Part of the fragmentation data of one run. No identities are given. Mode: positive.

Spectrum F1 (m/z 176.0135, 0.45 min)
84.958 444
97.011 577
105.031 378
116.976 999
124.996 555
141.984 244
150.015 422
152.955 466
154.958 444
156.965 821
164.971 599
170.959 355

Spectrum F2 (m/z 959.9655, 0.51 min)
147.120 69
249.930 106
320.929 74
376.910 69
433.948 82
450.901 72
478.302 85
565.960 109
677.964 125
789.971 114
860.653 72
922.013 999
957.991 274
959.969 292

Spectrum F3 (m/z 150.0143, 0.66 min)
87.046 73
88.949 62
105.046 55
127.010 131
130.969 106
132.105 102
147.029 73
148.016 62
150.015 999

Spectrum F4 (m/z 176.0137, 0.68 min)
116.929 309
125.001 454
150.018 345
156.964 309
157.973 563
157.999 999
166.975 563
176.015 690

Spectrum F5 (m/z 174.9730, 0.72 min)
83.022 65
102.972 77
124.992 75
130.038 46
138.932 67
146.026 62
152.960 75
155.969 62
156.963 132
157.957 54
158.011 106
163.964 95
174.971 999

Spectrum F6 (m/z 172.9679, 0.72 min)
84.963 362
102.970 312
122.016 387
125.984 874
133.981 325
134.934 612
135.952 250
142.986 562
143.984 225
144.001 300
148.975 425
150.015 999
150.977 262
156.963 387

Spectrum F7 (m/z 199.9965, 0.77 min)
84.961 121
104.118 161
114.983 101
140.067 151
168.046 121
174.971 86
175.965 86
176.041 474
176.979 454
178.022 121
178.975 151
179.027 111
181.992 116
199.998 999

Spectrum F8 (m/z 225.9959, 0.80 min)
142.913 245
147.043 228
157.100 237
159.048 333
163.053 237
163.938 263
166.966 263
175.044 727
183.966 359
184.969 999
187.042 324
213.052 631
224.178 254
225.995 421

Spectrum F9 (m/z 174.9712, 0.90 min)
84.960 96
139.055 92
148.965 108
156.958 104
157.999 265
165.004 108
174.972 999

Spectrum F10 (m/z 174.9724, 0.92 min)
96.997 107
125.985 80
126.997 129
146.005 173
154.057 178
156.962 93
158.000 200
169.047 107
172.002 138
174.976 999

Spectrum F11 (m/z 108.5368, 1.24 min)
87.003 431
96.009 534
97.518 128
97.946 81
98.477 55
98.511 999
98.788 73
99.280 90
106.500 51

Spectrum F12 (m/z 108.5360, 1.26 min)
87.005 470
97.496 109
97.515 79
98.513 999
99.014 60

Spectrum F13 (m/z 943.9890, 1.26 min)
157.043 92
311.160 95
401.467 92
556.832 78
565.280 169
576.902 85
636.764 95
705.722 102
775.187 88
783.864 92
831.360 113
922.010 95
940.961 81
943.990 999

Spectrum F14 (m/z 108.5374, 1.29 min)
87.004 425
96.008 999
104.016 283
105.012 118

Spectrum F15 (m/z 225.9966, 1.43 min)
119.085 196
147.047 196
161.939 182
174.981 175
175.039 461
175.983 259
184.969 999
187.969 203
199.034 182
201.063 203
202.979 328
211.095 189
213.055 280
223.083 217

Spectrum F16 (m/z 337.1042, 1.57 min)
128.865 78
155.061 58
217.048 64
234.958 78
242.903 55
270.921 53
281.936 69
294.928 103
303.932 58
306.870 83
308.929 114
313.935 100
314.921 94
337.105 999

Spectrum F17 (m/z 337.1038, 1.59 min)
133.103 76
140.997 67
240.958 96
242.930 76
247.067 64
248.069 93
256.911 67
284.124 82
294.922 218
310.058 64
312.925 79
314.932 125
330.942 70
337.104 999

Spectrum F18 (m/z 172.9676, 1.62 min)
83.974 110
84.958 162
115.030 99
125.987 125
132.000 95
132.901 73
133.983 209
142.986 224
149.019 140
150.013 999
155.046 118
156.964 84
167.948 77
170.041 239

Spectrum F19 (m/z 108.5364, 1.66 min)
87.004 394
96.010 493
97.516 197
98.513 999
105.015 109
106.518 88

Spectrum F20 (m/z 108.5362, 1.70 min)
87.009 143
96.009 330
97.509 62
98.439 62
98.513 999
98.619 149
98.720 59
107.033 97

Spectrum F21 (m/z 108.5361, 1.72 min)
86.004 432
87.008 594
96.009 999
98.016 526
105.015 364

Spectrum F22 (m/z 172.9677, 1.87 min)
125.982 88
132.001 186
133.974 67
142.986 112
145.105 84
148.021 77
149.023 172
150.015 999
156.963 63
162.009 116
167.026 63
168.020 81
170.037 84
172.964 119

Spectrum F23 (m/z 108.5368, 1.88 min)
87.004 999
95.012 195
96.008 469
98.026 265
99.023 486
99.947 230

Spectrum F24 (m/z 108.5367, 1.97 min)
87.004 999
95.017 529
96.007 529
97.022 568
105.010 881

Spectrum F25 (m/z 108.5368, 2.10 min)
84.016 603
87.005 999
96.010 448
99.014 534

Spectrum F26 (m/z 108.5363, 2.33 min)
87.005 352
87.627 51
96.011 192
97.517 106
98.513 999
105.012 117

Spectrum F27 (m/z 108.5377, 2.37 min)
87.003 380
96.010 999
105.014 450

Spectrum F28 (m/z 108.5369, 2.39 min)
87.004 333
95.010 322
96.010 999
105.015 377

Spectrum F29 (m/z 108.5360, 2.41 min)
87.006 999
92.049 183
96.010 946
98.011 244
103.996 214

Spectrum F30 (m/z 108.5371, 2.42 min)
78.000 999
87.004 956
96.011 362
99.949 261

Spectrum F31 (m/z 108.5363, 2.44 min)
78.002 442
86.005 652
87.004 589
96.013 999
99.011 347

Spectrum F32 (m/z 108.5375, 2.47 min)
78.003 341
81.090 273
82.017 239
85.011 316
96.010 999
99.018 410

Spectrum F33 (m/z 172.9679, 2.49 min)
84.955 64
92.967 48
101.010 50
102.973 72
122.019 90
132.004 108
133.978 183
142.982 116
148.018 47
149.940 46
150.013 999
155.106 57
156.964 83
162.009 77

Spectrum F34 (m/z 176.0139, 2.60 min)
106.991 999
133.034 481
133.109 204
138.953 314
151.938 462

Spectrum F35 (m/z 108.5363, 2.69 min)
82.998 262
87.005 999
98.017 282
106.041 202

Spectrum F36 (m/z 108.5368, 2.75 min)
78.003 272
86.005 545
87.004 999
96.008 649
97.012 324
100.116 156
103.021 402
106.024 389

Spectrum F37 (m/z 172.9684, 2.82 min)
84.960 214
88.016 105
99.002 113
104.008 96
117.068 118
125.987 96
132.007 109
133.982 144
150.015 999
151.016 192
162.991 144
168.037 144
170.044 105
172.968 118

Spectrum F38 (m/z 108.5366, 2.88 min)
77.993 193
87.005 999
91.055 368
96.008 631

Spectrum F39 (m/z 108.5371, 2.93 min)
87.004 252
88.507 90
96.010 111
98.479 119
98.512 999
100.289 43

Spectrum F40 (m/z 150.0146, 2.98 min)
99.007 92
118.005 126
123.097 73
126.975 61
126.998 100
127.014 69
128.021 69
131.971 103
132.007 69
146.027 149
150.015 999

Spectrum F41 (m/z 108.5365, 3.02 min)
87.005 107
96.009 115
97.509 142
98.513 999
99.515 138
106.500 122

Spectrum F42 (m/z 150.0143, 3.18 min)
88.015 98
88.040 131
105.931 66
110.978 108
122.020 117
128.017 113
146.027 127
150.014 999

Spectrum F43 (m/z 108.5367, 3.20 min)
87.009 311
95.011 376
96.006 999
105.016 571

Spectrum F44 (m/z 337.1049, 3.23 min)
180.978 86
189.011 98
197.046 98
229.087 90
265.933 102
276.900 102
292.894 118
294.915 94
295.006 102
311.909 106
312.926 192
317.093 122
317.933 106
337.101 999

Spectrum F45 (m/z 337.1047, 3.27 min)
161.050 63
194.966 47
229.038 39
248.945 67
254.919 63
278.896 49
294.888 51
297.042 43
299.931 61
306.839 37
312.930 126
333.062 49
335.060 41
337.102 999

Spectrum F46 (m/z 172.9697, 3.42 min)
120.927 90
125.988 59
130.008 82
131.931 121
133.010 86
133.976 117
150.014 999
152.025 109
161.040 133
167.951 62

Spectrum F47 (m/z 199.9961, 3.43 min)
132.999 120
137.005 140
140.040 152
158.004 264
158.965 396
175.962 292
176.021 124
176.042 284
176.981 999
185.050 152
187.065 140
194.989 324
197.036 136
199.996 867

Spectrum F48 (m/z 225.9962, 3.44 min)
156.058 314
158.038 200
158.966 247
159.970 181
174.985 361
175.032 209
184.967 999
186.084 209
186.956 190
188.968 304
200.031 257
201.057 333
211.025 219
225.999 190

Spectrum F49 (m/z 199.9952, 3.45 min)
106.990 100
114.973 97
125.003 73
135.165 70
158.000 73
158.959 137
159.179 128
175.972 188
176.014 170
176.980 264
179.002 82
181.984 85
194.056 103
199.995 999

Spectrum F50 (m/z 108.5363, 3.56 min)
87.004 999
96.009 757
98.017 165
106.017 189

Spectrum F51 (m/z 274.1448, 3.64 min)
164.135 146
188.969 116
189.053 142
227.106 138
229.091 254
230.004 138
234.951 999
248.003 116
252.735 103
252.963 241
257.969 146
259.014 108
261.934 108
264.073 103

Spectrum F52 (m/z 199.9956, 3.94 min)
84.959 130
125.003 301
152.905 130
158.001 130
158.968 316
173.025 171
175.038 130
175.974 316
176.013 236
176.043 161
176.984 994
180.999 166
194.059 251
199.995 999

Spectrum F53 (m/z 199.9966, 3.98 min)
106.990 89
117.952 86
125.007 79
134.980 79
157.990 89
158.968 79
165.081 79
174.974 172
175.973 79
176.014 357
176.049 96
176.981 311
194.994 218
199.996 999

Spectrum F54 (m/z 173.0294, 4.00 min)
78.994 154
80.994 91
84.959 118
99.008 123
122.009 109
131.928 77
132.005 164
143.999 77
150.015 999
153.956 104
154.119 95
160.983 123
161.063 82
170.042 350

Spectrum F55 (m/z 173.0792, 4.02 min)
129.985 109
130.043 124
132.003 147
138.951 81
143.996 76
144.976 105
148.026 162
150.014 999
151.015 52
170.037 157
173.080 257

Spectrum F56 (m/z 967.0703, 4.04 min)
97.035 59
285.113 55
461.803 72
525.847 67
589.461 59
677.965 59
764.641 59
816.101 57
886.969 57
915.685 74
922.018 999
922.951 116
923.016 158
924.004 103

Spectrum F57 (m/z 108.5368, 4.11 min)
87.003 660
88.952 136
89.958 180
96.009 999

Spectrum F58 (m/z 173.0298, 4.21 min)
99.008 89
122.022 39
132.004 112
134.013 122
143.053 85
149.021 79
150.015 999
153.957 72
154.947 69
167.951 85
169.037 92
170.048 59

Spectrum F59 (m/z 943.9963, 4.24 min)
281.077 79
446.856 75
476.796 92
604.740 85
611.733 72
634.744 69
674.213 69
722.699 115
742.643 72
747.285 82
791.661 82
805.662 85
927.815 92
944.000 999

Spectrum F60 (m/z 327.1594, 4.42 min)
154.099 112
173.064 101
239.071 183
248.956 120
263.905 180
267.116 109
271.097 292
282.089 135
286.111 157
289.922 120
294.935 116
297.114 165
298.102 112
327.163 999

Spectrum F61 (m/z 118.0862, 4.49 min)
106.996 85
118.087 999

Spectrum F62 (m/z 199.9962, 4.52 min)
125.001 110
174.972 120
176.009 285
176.031 165
176.953 140
176.981 470
177.973 135
181.154 120
185.048 305
188.123 140
193.980 125
194.990 360
195.988 120
199.995 999

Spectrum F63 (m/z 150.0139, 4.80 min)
87.045 74
89.059 101
105.029 163
110.009 112
122.023 112
132.000 387
136.998 97
138.010 116
146.029 225
147.027 70
150.015 999

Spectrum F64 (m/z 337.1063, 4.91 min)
221.038 69
223.056 66
235.166 71
285.996 69
289.919 79
290.896 93
294.915 197
296.919 81
299.899 130
305.087 66
305.881 69
308.909 98
310.921 91
337.104 999

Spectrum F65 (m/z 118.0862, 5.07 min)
79.933 139
118.085 999

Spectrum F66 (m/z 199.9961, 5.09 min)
106.994 108
133.990 105
135.922 94
140.953 115
158.003 115
167.037 119
175.972 234
176.014 386
176.975 332
178.109 97
186.056 112
190.060 130
194.990 151
199.996 999

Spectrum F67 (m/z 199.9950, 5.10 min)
116.974 123
128.062 67
152.948 74
158.000 248
158.970 135
170.028 104
172.052 104
174.963 83
175.974 178
176.013 211
176.977 355
193.976 98
194.975 67
199.996 999

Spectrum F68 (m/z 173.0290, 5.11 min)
84.961 80
102.969 80
121.030 63
122.021 63
132.001 103
143.087 70
143.991 93
149.947 113
150.015 999
151.020 176
156.959 63
167.959 73
170.043 66
170.968 56

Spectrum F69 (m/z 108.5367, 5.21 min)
87.009 127
89.508 101
96.011 278
96.531 59
97.514 80
98.010 32
98.471 80
98.513 999

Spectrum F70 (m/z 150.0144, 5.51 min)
132.934 103
143.038 87
150.014 999

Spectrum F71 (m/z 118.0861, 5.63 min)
108.019 55
118.086 999

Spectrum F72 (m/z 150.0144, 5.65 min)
128.020 158
131.012 81
132.003 368
134.007 62
150.013 999

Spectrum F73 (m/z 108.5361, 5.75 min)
87.003 999
95.096 250
96.010 986
105.031 408

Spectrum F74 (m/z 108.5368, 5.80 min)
87.004 374
95.516 96
96.010 99
98.512 999
99.532 84

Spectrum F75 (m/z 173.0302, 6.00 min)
99.000 116
103.018 89
108.989 77
121.994 69
122.020 340
130.006 77
132.008 81
133.005 189
150.014 999
150.850 73
153.965 100
154.881 93

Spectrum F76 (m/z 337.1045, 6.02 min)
135.069 70
203.032 46
248.873 90
276.912 88
288.890 59
296.092 59
302.002 48
308.903 108
311.909 57
312.917 53
315.041 72
324.111 61
335.025 59
337.100 999

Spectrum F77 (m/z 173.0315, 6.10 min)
108.990 65
125.986 80
132.005 98
149.024 62
150.016 999
156.950 112
162.009 43

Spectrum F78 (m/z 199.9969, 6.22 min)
125.004 116
152.935 130
157.963 112
158.966 149
166.079 130
175.051 116
175.967 205
176.016 321
176.042 279
185.788 195
186.112 116
194.988 293
197.056 139
199.996 999

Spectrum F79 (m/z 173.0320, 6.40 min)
97.992 59
112.995 69
126.972 80
130.047 135
132.004 69
144.003 97
148.015 69
149.026 73
150.015 999
155.043 62
156.966 97
170.040 76

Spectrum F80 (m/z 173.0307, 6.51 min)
74.928 71
108.961 120
122.021 244
132.004 209
136.940 98
143.994 107
150.015 999
156.962 133
167.038 142
170.041 133

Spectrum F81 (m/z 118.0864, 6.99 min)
97.990 57
118.087 999

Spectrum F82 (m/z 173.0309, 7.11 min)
99.004 97
116.912 117
117.014 120
122.021 120
132.003 113
149.943 62
150.014 999

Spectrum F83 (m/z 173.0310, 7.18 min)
84.948 147
107.947 54
113.033 89
130.040 62
132.005 178
149.939 80
150.013 999
152.032 98
161.033 125

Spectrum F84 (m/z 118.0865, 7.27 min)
92.947 93
118.085 999

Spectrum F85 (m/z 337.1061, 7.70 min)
117.052 58
151.896 65
197.015 86
229.085 92
253.020 71
276.914 95
294.924 61
301.889 92
303.905 98
311.995 80
313.932 80
330.397 68
330.914 86
337.106 999

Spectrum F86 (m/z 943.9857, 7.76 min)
424.828 140
501.840 108
517.057 120
674.346 96
676.200 140
714.330 120
737.692 104
750.144 116
777.104 104
871.165 100
883.081 100
899.000 96
904.589 96
943.996 999

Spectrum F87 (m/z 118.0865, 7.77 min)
98.963 59
118.086 999

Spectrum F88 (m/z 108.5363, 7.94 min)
87.006 90
95.511 78
96.010 222
97.966 84
98.512 999
106.539 69

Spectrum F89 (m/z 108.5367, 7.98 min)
84.011 599
86.006 999
87.006 559
91.947 320
96.011 579
97.026 539
100.023 340
104.017 539

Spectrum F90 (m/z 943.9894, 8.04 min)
80.948 118
115.034 126
167.974 138
409.263 97
684.739 126
721.204 114
745.125 122
769.633 106
816.546 102
820.675 118
825.364 171
830.648 130
897.020 106
943.999 999

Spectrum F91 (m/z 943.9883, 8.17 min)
518.801 135
562.161 130
599.698 135
625.730 125
631.956 167
671.721 163
722.958 144
722.989 153
732.772 139
764.611 144
772.660 130
774.187 139
827.323 125
943.996 999

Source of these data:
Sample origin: Citrus sinensis
MS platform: maXis 4G
Study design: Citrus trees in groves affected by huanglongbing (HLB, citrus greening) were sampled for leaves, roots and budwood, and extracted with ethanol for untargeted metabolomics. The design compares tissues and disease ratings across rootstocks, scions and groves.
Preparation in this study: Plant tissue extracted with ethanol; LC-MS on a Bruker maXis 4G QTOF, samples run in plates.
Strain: Valencia
Material: Leaf
Genotype: rootstock: Swingle
Hlb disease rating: 3
Data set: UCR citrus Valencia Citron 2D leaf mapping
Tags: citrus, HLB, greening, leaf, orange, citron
